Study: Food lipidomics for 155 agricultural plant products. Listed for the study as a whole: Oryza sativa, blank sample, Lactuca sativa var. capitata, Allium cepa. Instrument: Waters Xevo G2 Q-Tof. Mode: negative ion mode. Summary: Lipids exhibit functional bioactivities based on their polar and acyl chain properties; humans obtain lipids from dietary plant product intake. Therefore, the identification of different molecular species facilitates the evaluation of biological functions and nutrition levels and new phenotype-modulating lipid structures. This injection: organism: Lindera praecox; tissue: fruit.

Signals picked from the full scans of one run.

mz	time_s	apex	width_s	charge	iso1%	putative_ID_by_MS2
571.442	164	8.5e2	3	1	53
421.332	167	2.4e3	3	1	23
421.336	167	1.8e3	2	-	-
417.247	168	9.6e2	5	-	-
554.329	169	1.1e3	2	1	53
600.307	169	9.8e2	3	-	-
419.260	171	1.2e4	5	1	31
465.267	171	2.1e3	4	1	40
467.374	173	3.0e3	2	-	-
423.385	173	2.7e3	4	-	-
675.501	173	1.0e3	2	-	-
529.434	173	9.7e2	4	1	29
255.233	174	1.9e4	3	1	20
355.158	174	2.7e3	4	-	-
599.302	174	2.6e3	6	-	-
178.841	174	1.9e3	8	-	-
176.843	174	1.4e3	6	-	-
356.165	174	1.2e3	4	-	-
594.400	174	8.8e2	4	-	-
719.420	174	4.4e3	4	1	57
553.427	174	2.4e3	3	1	34
100.933	174	1.9e3	12	-	-
180.841	175	9.4e2	11	-	-
423.290	175	8.7e2	3	-	-
197.807	176	7.8e2	3	-	-
465.359	178	7.6e2	5	-	-
421.368	178	1.0e3	5	-	-
529.433	178	8.0e2	2	-	-
176.844	179	1.1e3	9	-	-
313.079	179	1.1e3	2	-	-
281.248	179	2.5e3	2	-	-
457.251	180	1.6e3	4	1	23
421.275	181	3.7e4	3	1	31
467.280	181	3.7e3	3	1	34
843.553	181	9.8e2	3	-	-
158.976	181	1.8e3	4	-	-
529.425	185	4.3e3	5	1	41
288.064	186	8.0e2	3	-	-
545.426	186	7.7e2	2	-	-
555.442	188	1.6e3	5	-	-
553.423	188	9.6e2	5	-	-
717.436	189	7.5e3	4	1	51
781.434	189	8.4e2	4	-	-
877.424	190	7.6e2	3	-	-
449.363	190	5.0e3	4	1	35
753.414	190	1.4e3	4	-	-
619.420	190	3.9e3	3	-	-
780.433	190	1.6e3	7	-	-
180.841	190	9.7e2	6	-	-
755.410	190	7.9e2	3	-	-
620.424	191	1.3e3	3	1	26
837.484	192	8.6e3	4	1	58
853.478	194	1.7e3	3	-	-
176.844	194	1.3e3	10	-	-
447.348	195	1.2e4	4	1	32	C28H47O4-
597.394	195	1.8e3	4	-	-
607.422	196	7.6e3	4	1	36
536.372	198	1.2e3	4	1	27
530.433	198	1.4e3	6	-	-
176.846	198	7.4e2	4	-	-
507.407	199	1.3e3	5	-	-
529.425	199	2.6e3	6	1	46
736.494	200	4.9e3	5	1	43
747.445	200	9.4e2	2	1	25
109.040	200	8.4e2	2	-	-
313.082	200	7.7e2	3	-	-
165.041	200	1.2e3	2	-	-
555.445	201	1.3e3	6	-	-
180.842	201	1.1e3	8	-	-
383.193	201	9.2e2	2	-	-
283.264	201	8.0e3	3	1	25
1143.637	202	1.7e3	4	1	68
1097.625	202	8.7e2	5	-	-
1133.607	202	7.8e2	4	1	92
839.499	203	6.4e3	4	1	66
621.437	204	3.7e4	5	1	40
635.455	204	7.8e2	4	-	-
855.503	205	6.4e3	4	1	48	C45H76O13P-
611.408	205	5.9e3	6	1	44
447.349	206	1.4e3	4	-	-
557.459	206	2.7e3	6	1	41
429.337	207	8.8e3	4	1	33
100.936	208	1.3e3	9	-	-
738.507	209	1.5e4	4	1	49	C41H74NO8P [M-H]-
767.487	210	8.5e2	6	1	56
981.577	211	4.7e4	4	1	56
815.499	211	4.2e4	4	1	46
935.573	211	5.3e3	4	1	55
998.567	211	3.1e3	4	1	49
971.546	211	1.7e3	6	-	-
831.502	213	3.8e4	6	1	52	PI 34:3, C43H77O13P [M-H]-
931.433	213	1.4e3	7	-	-
710.518	213	1.1e3	5	-	-
841.514	214	7.7e3	4	1	52
411.385	214	8.8e2	5	-	-
857.517	215	6.8e3	4	-	-
859.517	215	8.2e2	4	-	-
791.494	216	9.8e2	5	-	-
719.468	216	7.5e2	6	1	32
355.322	217	2.3e3	3	1	31
